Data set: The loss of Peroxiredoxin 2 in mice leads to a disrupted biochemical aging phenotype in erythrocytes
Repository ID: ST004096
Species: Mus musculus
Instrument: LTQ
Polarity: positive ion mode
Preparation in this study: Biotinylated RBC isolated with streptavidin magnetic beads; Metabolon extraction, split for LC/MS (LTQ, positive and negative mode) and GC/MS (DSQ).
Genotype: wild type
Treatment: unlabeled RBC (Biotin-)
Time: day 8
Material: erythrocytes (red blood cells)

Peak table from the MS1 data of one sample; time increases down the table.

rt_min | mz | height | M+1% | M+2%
5.20 | 375.3 | 7.8e4 | - | -
5.20 | 457.9 | 3.8e4 | - | -
5.20 | 226.2 | 2.9e4 | - | -
5.20 | 424.9 | 2.7e4 | - | -
5.20 | 711.4 | 2.3e4 | - | -
5.20 | 677.4 | 2.2e4 | - | -
5.20 | 463.3 | 1.7e4 | - | -
5.20 | 602.0 | 1.4e4 | - | -
5.20 | 194.3 | 9.2e3 | - | -
5.21 | 340.4 | 7.5e4 | - | -
5.21 | 644.2 | 3.6e4 | - | -
5.21 | 742.8 | 2.3e4 | - | -
5.21 | 739.2 | 1.8e4 | - | -
5.21 | 741.4 | 1.8e4 | - | -
5.21 | 758.2 | 1.8e4 | - | -
5.22 | 235.2 | 5.6e4 | - | -
5.22 | 267.3 | 3.8e4 | - | -
5.22 | 489.4 | 3.0e4 | - | -
5.22 | 616.8 | 2.3e4 | - | -
5.22 | 218.1 | 2.2e4 | - | -
5.22 | 430.3 | 2.2e4 | - | -
5.22 | 627.8 | 2.1e4 | - | -
5.22 | 529.3 | 1.6e4 | - | -
5.22 | 514.1 | 1.5e4 | - | -
5.22 | 517.4 | 1.4e4 | - | -
5.22 | 612.3 | 1.2e4 | - | -
5.22 | 141.1 | 8.5e3 | - | -
5.22 | 320.2 | 7.6e4 | - | -
5.22 | 413.3 | 7.1e4 | - | -
5.22 | 790.3 | 6.0e4 | 43 | 26
5.22 | 281.2 | 5.7e4 | - | -
5.22 | 777.3 | 5.0e4 | - | -
5.22 | 330.1 | 4.2e4 | - | -
5.22 | 393.3 | 3.7e4 | - | -
5.22 | 835.5 | 3.4e4 | - | -
5.22 | 655.4 | 2.6e4 | - | -
5.22 | 448.2 | 2.0e4 | - | -
5.22 | 719.3 | 2.0e4 | - | -
5.22 | 474.2 | 1.6e4 | - | -
5.22 | 613.2 | 1.5e4 | - | -
